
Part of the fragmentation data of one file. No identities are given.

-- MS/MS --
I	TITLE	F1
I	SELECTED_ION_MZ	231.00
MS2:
43.0000|95;
75.0000|35;
181.0000|100
